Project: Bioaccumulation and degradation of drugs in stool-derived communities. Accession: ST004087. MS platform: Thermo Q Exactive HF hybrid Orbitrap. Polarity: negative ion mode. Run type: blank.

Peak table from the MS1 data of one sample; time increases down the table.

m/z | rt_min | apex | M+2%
403.831 | 1.82 | 2.9e4 | -
190.976 | 1.82 | 5.6e4 | -
147.941 | 1.82 | 5.5e4 | -
200.092 | 1.82 | 3.7e4 | -
176.038 | 1.82 | 3.5e4 | -
329.025 | 1.82 | 2.8e4 | -
190.918 | 1.82 | 2.4e4 | -
393.019 | 1.82 | 2.2e4 | -
185.006 | 1.82 | 2.2e4 | -
301.048 | 1.83 | 2.7e4 | -
156.030 | 1.83 | 2.7e4 | -
72.008 | 1.83 | 2.5e4 | -
321.872 | 1.83 | 2.4e4 | -
196.022 | 1.83 | 2.4e4 | -
295.041 | 1.83 | 2.1e4 | -
486.766 | 1.83 | 5.7e4 | -
358.846 | 1.83 | 5.0e4 | -
102.933 | 1.83 | 3.0e4 | -
375.028 | 1.83 | 2.8e4 | -
283.002 | 1.83 | 2.6e4 | -
225.015 | 1.83 | 2.5e4 | -
128.009 | 1.84 | 8.6e4 | -
194.924 | 1.84 | 7.3e4 | -
260.916 | 1.84 | 4.8e4 | -
235.020 | 1.84 | 3.1e4 | -
112.040 | 1.84 | 2.8e4 | -
275.038 | 1.84 | 2.7e4 | -
361.012 | 1.84 | 2.7e4 | -
391.023 | 1.84 | 2.6e4 | -
372.808 | 1.84 | 2.2e4 | -
334.997 | 1.84 | 2.0e4 | -
192.928 | 1.84 | 1.7e5 | -
260.970 | 1.84 | 6.6e4 | -
338.859 | 1.84 | 6.2e4 | -
241.911 | 1.84 | 4.4e4 | -
308.864 | 1.84 | 3.9e4 | -
482.790 | 1.84 | 3.8e4 | -
145.930 | 1.84 | 3.2e4 | -
169.061 | 1.84 | 3.1e4 | -
363.876 | 1.84 | 2.4e4 | -
152.035 | 1.84 | 2.3e4 | -
170.944 | 1.84 | 2.2e4 | -
146.971 | 1.85 | 4.0e4 | -
187.042 | 1.85 | 2.9e4 | -
305.005 | 1.85 | 2.7e4 | -
407.034 | 1.85 | 2.5e4 | -
349.030 | 1.85 | 2.3e4 | -
307.020 | 1.85 | 2.0e4 | -
146.923 | 1.85 | 1.5e5 | -
170.045 | 1.85 | 2.6e4 | -
124.954 | 1.85 | 2.6e4 | -
231.029 | 1.85 | 2.4e4 | -
435.028 | 1.85 | 2.2e4 | -
99.044 | 1.86 | 4.2e4 | -
379.040 | 1.86 | 2.8e4 | -
143.034 | 1.86 | 2.6e4 | -
89.925 | 1.86 | 2.5e4 | -
168.887 | 1.86 | 2.0e4 | -
388.842 | 1.86 | 1.1e5 | -
397.014 | 1.86 | 2.9e4 | -
295.021 | 1.86 | 2.6e4 | -
341.836 | 1.87 | 5.0e4 | -
109.010 | 1.87 | 3.8e4 | -
154.050 | 1.87 | 2.4e4 | -
263.035 | 1.87 | 2.3e4 | -
423.029 | 1.87 | 2.1e4 | -
173.104 | 1.87 | 5.2e4 | -
212.916 | 1.87 | 4.5e4 | -
143.071 | 1.87 | 2.7e4 | -
241.899 | 1.87 | 2.3e4 | -
157.050 | 1.87 | 2.2e4 | -
109.029 | 1.87 | 2.1e4 | -
94.029 | 1.88 | 4.2e4 | -
404.846 | 1.88 | 3.6e4 | -
256.921 | 1.88 | 3.1e4 | -
198.954 | 1.88 | 2.6e4 | -
461.044 | 1.88 | 2.2e4 | -
384.846 | 1.88 | 7.2e4 | -
372.808 | 1.88 | 2.9e4 | -
190.050 | 1.88 | 2.6e4 | -
127.003 | 1.88 | 2.3e4 | -
429.020 | 1.88 | 2.2e4 | -
309.892 | 1.88 | 2.2e4 | -
387.842 | 1.89 | 7.2e4 | -
451.040 | 1.89 | 3.3e4 | -
267.026 | 1.89 | 2.6e4 | -
187.002 | 1.89 | 2.5e4 | -
196.921 | 1.89 | 3.6e4 | -
112.003 | 1.89 | 3.5e4 | -
375.028 | 1.89 | 2.3e4 | -
291.029 | 1.90 | 2.8e4 | -
145.008 | 1.90 | 2.5e4 | -
353.005 | 1.90 | 2.5e4 | -
186.113 | 1.90 | 2.4e4 | -
231.008 | 1.90 | 2.4e4 | -
148.942 | 1.90 | 2.2e4 | -
301.048 | 1.90 | 2.1e4 | -
297.037 | 1.90 | 3.4e4 | -
361.012 | 1.90 | 3.0e4 | -
447.028 | 1.90 | 2.7e4 | -
207.139 | 1.90 | 2.7e4 | -
264.992 | 1.90 | 2.6e4 | -
335.015 | 1.90 | 2.5e4 | -
411.046 | 1.90 | 2.3e4 | -
449.044 | 1.90 | 2.2e4 | -
329.026 | 1.90 | 2.8e4 | -
173.118 | 1.90 | 2.5e4 | -
265.031 | 1.90 | 2.2e4 | -
390.838 | 1.91 | 4.3e4 | -
163.014 | 1.91 | 2.9e4 | -
151.001 | 1.91 | 2.6e4 | -
377.025 | 1.91 | 2.5e4 | -
112.981 | 1.91 | 1.0e5 | -
77.004 | 1.91 | 3.1e4 | -
155.012 | 1.91 | 3.0e4 | -
188.941 | 1.91 | 2.8e4 | -
386.873 | 1.91 | 2.5e4 | -
377.008 | 1.91 | 2.2e4 | -
112.992 | 1.92 | 3.2e4 | -
126.019 | 1.92 | 2.7e4 | -
233.004 | 1.92 | 2.7e4 | -
401.026 | 1.92 | 2.7e4 | -
431.016 | 1.92 | 2.7e4 | -
359.017 | 1.92 | 2.5e4 | -
345.018 | 1.92 | 2.5e4 | -
269.042 | 1.92 | 2.5e4 | -
151.025 | 1.92 | 2.4e4 | -
411.029 | 1.92 | 2.2e4 | -
311.104 | 1.92 | 5.5e4 | -
289.937 | 1.92 | 3.1e4 | -
337.862 | 1.92 | 2.6e4 | -
177.062 | 1.92 | 2.0e5 | -
175.981 | 1.92 | 1.0e5 | -
260.106 | 1.92 | 3.6e4 | -
399.028 | 1.92 | 3.4e4 | -
311.015 | 1.92 | 2.9e4 | -
429.037 | 1.92 | 2.7e4 | -
357.000 | 1.92 | 2.5e4 | -
401.042 | 1.92 | 2.4e4 | -
203.013 | 1.92 | 2.4e4 | -
361.032 | 1.92 | 2.3e4 | -
183.077 | 1.92 | 2.2e4 | -
103.919 | 1.93 | 4.5e4 | -
245.050 | 1.93 | 4.1e4 | -
167.034 | 1.93 | 3.4e4 | -
281.005 | 1.93 | 3.3e4 | -
502.761 | 1.93 | 2.9e4 | -
383.034 | 1.93 | 2.6e4 | -
417.037 | 1.93 | 2.5e4 | -
185.006 | 1.93 | 2.2e4 | -
397.014 | 1.93 | 2.1e4 | -
497.168 | 1.94 | 1.1e5 | -
555.221 | 1.94 | 4.6e4 | -
331.933 | 1.94 | 2.9e4 | -
317.023 | 1.94 | 3.6e4 | -
155.874 | 1.94 | 2.7e4 | -
248.080 | 1.95 | 9.6e4 | -
385.845 | 1.95 | 5.5e4 | -
105.018 | 1.95 | 3.6e4 | -
116.920 | 1.95 | 3.2e4 | -
163.014 | 1.95 | 2.7e4 | -
145.930 | 1.95 | 2.6e4 | -
233.936 | 1.95 | 2.5e4 | -
187.002 | 1.95 | 2.4e4 | -
226.978 | 1.95 | 2.0e5 | -
285.031 | 1.95 | 1.0e5 | -
190.880 | 1.95 | 5.2e4 | -
234.034 | 1.95 | 4.2e4 | -
122.975 | 1.95 | 3.9e4 | -
126.030 | 1.95 | 3.3e4 | -
364.872 | 1.95 | 3.2e4 | -
445.031 | 1.95 | 2.9e4 | -
150.915 | 1.95 | 2.9e4 | -
211.000 | 1.95 | 2.9e4 | -
251.021 | 1.95 | 2.8e4 | -
94.916 | 1.95 | 2.5e4 | -
405.017 | 1.95 | 2.4e4 | -
425.025 | 1.95 | 2.1e4 | -
92.025 | 1.96 | 2.5e4 | -
329.006 | 1.96 | 2.1e4 | -
340.836 | 1.97 | 2.2e5 | -
376.813 | 1.97 | 1.3e5 | -
408.823 | 1.97 | 1.0e5 | -
419.016 | 1.97 | 2.3e4 | -
153.899 | 1.98 | 4.6e4 | -
332.805 | 1.98 | 3.8e4 | -
367.022 | 1.98 | 2.5e4 | -
188.941 | 1.98 | 2.3e4 | -
319.231 | 1.98 | 2.3e4 | -
125.005 | 1.98 | 4.4e4 | -
289.886 | 1.98 | 3.7e4 | -
61.996 | 1.98 | 3.2e4 | -
379.040 | 1.98 | 2.5e4 | -
124.983 | 1.98 | 2.4e4 | -
451.039 | 1.99 | 2.8e4 | -
157.069 | 1.99 | 2.7e4 | -
447.028 | 1.99 | 2.7e4 | -
295.041 | 1.99 | 2.6e4 | -
265.148 | 1.99 | 2.5e4 | -
69.005 | 1.99 | 2.4e4 | -
148.939 | 1.99 | 2.2e4 | -
427.041 | 1.99 | 3.0e4 | -
125.035 | 1.99 | 2.5e4 | -
186.865 | 1.99 | 2.5e4 | -
235.020 | 1.99 | 2.3e4 | -
349.030 | 1.99 | 2.2e4 | -
321.904 | 1.99 | 2.1e4 | -
199.886 | 1.99 | 4.9e4 | -
242.907 | 1.99 | 4.1e4 | -
347.017 | 1.99 | 3.3e4 | -
234.158 | 1.99 | 3.1e4 | -
335.015 | 1.99 | 2.6e4 | -
123.019 | 1.99 | 2.5e4 | -
391.023 | 1.99 | 2.5e4 | -
214.071 | 1.99 | 2.4e4 | -
184.007 | 1.99 | 2.1e4 | -
240.871 | 2.00 | 2.6e4 | -
185.082 | 2.00 | 2.4e4 | -
214.880 | 2.00 | 2.1e5 | -
196.894 | 2.00 | 5.8e4 | -
267.874 | 2.00 | 2.8e4 | -
377.813 | 2.00 | 2.4e4 | -
212.910 | 2.01 | 2.5e4 | -
219.845 | 2.01 | 2.4e4 | -
170.833 | 2.01 | 2.2e4 | -
375.816 | 2.01 | 2.1e4 | -
112.964 | 2.01 | 1.6e5 | -
112.989 | 2.01 | 6.1e4 | -
124.954 | 2.01 | 3.3e4 | -
476.738 | 2.01 | 2.0e4 | -
423.030 | 2.01 | 2.0e4 | -
264.947 | 2.02 | 4.8e4 | -
274.996 | 2.02 | 3.0e4 | -
265.011 | 2.02 | 2.5e4 | -
309.892 | 2.02 | 2.3e4 | -
98.955 | 2.02 | 2.1e4 | -
113.007 | 2.02 | 1.8e5 | -
190.977 | 2.02 | 4.6e4 | -
155.012 | 2.02 | 2.9e4 | -
115.003 | 2.02 | 2.8e4 | -
351.045 | 2.02 | 2.3e4 | -
94.916 | 2.02 | 2.1e4 | -
193.099 | 2.03 | 3.0e4 | -
301.048 | 2.03 | 2.3e4 | -
305.005 | 2.03 | 2.3e4 | -
104.025 | 2.03 | 2.1e4 | -
371.157 | 2.04 | 4.6e4 | -
187.018 | 2.04 | 3.0e4 | -
343.022 | 2.04 | 3.0e4 | -
221.082 | 2.04 | 2.4e4 | -
122.032 | 2.04 | 2.3e4 | -
276.992 | 2.04 | 2.6e4 | -
345.038 | 2.04 | 2.5e4 | -
297.153 | 2.04 | 2.2e4 | -
112.963 | 2.05 | 2.1e5 | -
61.978 | 2.05 | 3.6e4 | -
98.971 | 2.05 | 2.9e4 | -
103.976 | 2.05 | 2.8e4 | -
156.030 | 2.05 | 2.6e4 | -
244.985 | 2.05 | 2.5e4 | -
359.017 | 2.05 | 2.4e4 | -
124.983 | 2.05 | 2.1e4 | -
385.173 | 2.05 | 3.6e4 | -
271.002 | 2.05 | 2.5e4 | -
68.996 | 2.05 | 2.2e4 | -
357.141 | 2.06 | 6.4e4 | -
377.813 | 2.06 | 2.6e4 | -
235.909 | 2.06 | 2.6e4 | -
385.012 | 2.06 | 2.3e4 | -
166.050 | 2.06 | 3.0e4 | -
317.083 | 2.06 | 2.9e4 | -
257.919 | 2.06 | 2.5e4 | -
406.828 | 2.06 | 2.0e4 | -
326.830 | 2.07 | 5.0e4 | -
239.066 | 2.07 | 3.3e4 | -
249.095 | 2.07 | 2.9e4 | -
163.014 | 2.07 | 2.8e4 | -
361.012 | 2.07 | 2.7e4 | -
145.007 | 2.07 | 2.2e4 | -
331.933 | 2.07 | 3.4e4 | -
405.017 | 2.07 | 2.3e4 | -
196.947 | 2.07 | 2.3e4 | -
149.994 | 2.07 | 2.3e4 | -
112.040 | 2.07 | 2.3e4 | -
71.013 | 2.07 | 2.1e4 | -
227.140 | 2.08 | 2.1e4 | -
253.011 | 2.08 | 3.7e4 | -
274.996 | 2.08 | 2.5e4 | -
146.024 | 2.08 | 3.3e4 | -
308.864 | 2.08 | 3.1e4 | -
256.921 | 2.08 | 3.0e4 | -
369.019 | 2.08 | 2.8e4 | -
289.937 | 2.08 | 2.8e4 | -
168.886 | 2.08 | 2.4e4 | -
169.061 | 2.08 | 2.2e4 | -
381.915 | 2.08 | 2.2e4 | -
155.046 | 2.08 | 2.2e4 | -
116.920 | 2.08 | 2.1e4 | -
165.022 | 2.09 | 1.2e5 | -
274.890 | 2.09 | 3.9e4 | -
164.016 | 2.09 | 3.1e4 | -
177.040 | 2.09 | 2.4e4 | -
189.040 | 2.10 | 7.9e4 | -
119.016 | 2.10 | 3.2e4 | -
80.974 | 2.10 | 3.1e4 | -
334.864 | 2.10 | 2.8e4 | -
122.893 | 2.10 | 2.7e4 | -
326.903 | 2.10 | 9.0e4 | -
159.029 | 2.10 | 5.0e4 | -
250.884 | 2.10 | 4.5e4 | -
424.797 | 2.10 | 3.3e4 | -
164.956 | 2.10 | 3.0e4 | -
157.050 | 2.10 | 2.6e4 | -
186.933 | 2.10 | 2.4e4 | -
176.038 | 2.10 | 2.1e4 | -
94.916 | 2.11 | 2.8e4 | -
211.000 | 2.11 | 2.4e4 | -
181.899 | 2.11 | 2.3e4 | -
94.029 | 2.11 | 2.7e4 | -
264.882 | 2.11 | 2.4e4 | -
137.986 | 2.12 | 6.5e4 | -
378.810 | 2.12 | 6.3e4 | -
127.039 | 2.12 | 2.8e4 | -
145.014 | 2.12 | 2.7e4 | -
351.028 | 2.12 | 2.5e4 | -
149.994 | 2.12 | 2.3e4 | -
173.022 | 2.12 | 2.2e4 | -
143.071 | 2.13 | 2.6e4 | -
251.014 | 2.13 | 2.3e4 | -
303.008 | 2.13 | 2.3e4 | -
146.965 | 2.13 | 2.4e5 | -
190.974 | 2.13 | 3.6e4 | -
315.010 | 2.13 | 2.8e4 | -
397.031 | 2.13 | 2.7e4 | -
72.992 | 2.14 | 9.6e4 | -
342.877 | 2.14 | 3.7e4 | -
190.882 | 2.14 | 3.4e4 | -
134.914 | 2.14 | 2.8e4 | -
196.921 | 2.14 | 2.7e4 | -
146.024 | 2.14 | 2.6e4 | -
197.963 | 2.14 | 1.9e5 | -
385.874 | 2.14 | 1.1e5 | -
247.082 | 2.14 | 3.4e4 | -
101.980 | 2.14 | 2.7e4 | -
91.006 | 2.14 | 2.5e4 | -
127.014 | 2.14 | 2.0e4 | -
116.920 | 2.14 | 2.0e4 | -
109.029 | 2.15 | 3.0e4 | -
276.992 | 2.15 | 2.8e4 | -
233.936 | 2.15 | 2.6e4 | -
157.025 | 2.15 | 2.6e4 | -
157.011 | 2.15 | 2.5e4 | -
359.017 | 2.15 | 2.1e4 | -
286.951 | 2.15 | 9.6e4 | -
172.957 | 2.15 | 7.7e4 | -
248.960 | 2.15 | 7.6e4 | -
129.975 | 2.15 | 7.3e4 | -
128.009 | 2.15 | 4.9e4 | -
316.875 | 2.15 | 4.8e4 | -
139.998 | 2.15 | 4.0e4 | -
186.077 | 2.15 | 3.1e4 | -
293.049 | 2.15 | 2.2e4 | -
330.807 | 2.16 | 9.4e4 | -
150.001 | 2.16 | 3.5e4 | -
377.813 | 2.16 | 3.1e4 | -
188.941 | 2.16 | 3.0e4 | -
88.987 | 2.16 | 3.0e4 | -
217.013 | 2.16 | 3.0e4 | -
155.874 | 2.16 | 2.8e4 | -
274.996 | 2.16 | 2.2e4 | -
273.891 | 2.16 | 9.5e4 | -
218.963 | 2.16 | 3.9e4 | -
108.045 | 2.16 | 3.7e4 | -
253.010 | 2.16 | 3.2e4 | -
215.033 | 2.16 | 3.1e4 | -
118.926 | 2.16 | 2.6e4 | -
68.996 | 2.16 | 2.2e4 | -
327.859 | 2.17 | 4.8e4 | -
262.854 | 2.17 | 4.5e4 | -
186.865 | 2.17 | 3.4e4 | -
347.034 | 2.17 | 2.9e4 | -
235.953 | 2.17 | 2.7e4 | -
415.021 | 2.17 | 2.7e4 | -
332.849 | 2.17 | 2.2e4 | -
102.933 | 2.17 | 2.2e4 | -
214.071 | 2.17 | 2.1e4 | -
123.008 | 2.18 | 2.9e4 | -
169.086 | 2.18 | 2.6e4 | -
232.925 | 2.18 | 2.3e4 | -
367.041 | 2.18 | 2.1e4 | -
248.887 | 2.18 | 1.6e5 | -
197.889 | 2.18 | 1.3e5 | -
208.934 | 2.18 | 1.1e5 | -
398.794 | 2.18 | 6.2e4 | -
210.931 | 2.18 | 5.7e4 | -
77.004 | 2.18 | 4.9e4 | -
208.973 | 2.18 | 4.5e4 | -
124.954 | 2.18 | 2.9e4 | -
193.009 | 2.18 | 2.8e4 | -
401.025 | 2.18 | 2.2e4 | -
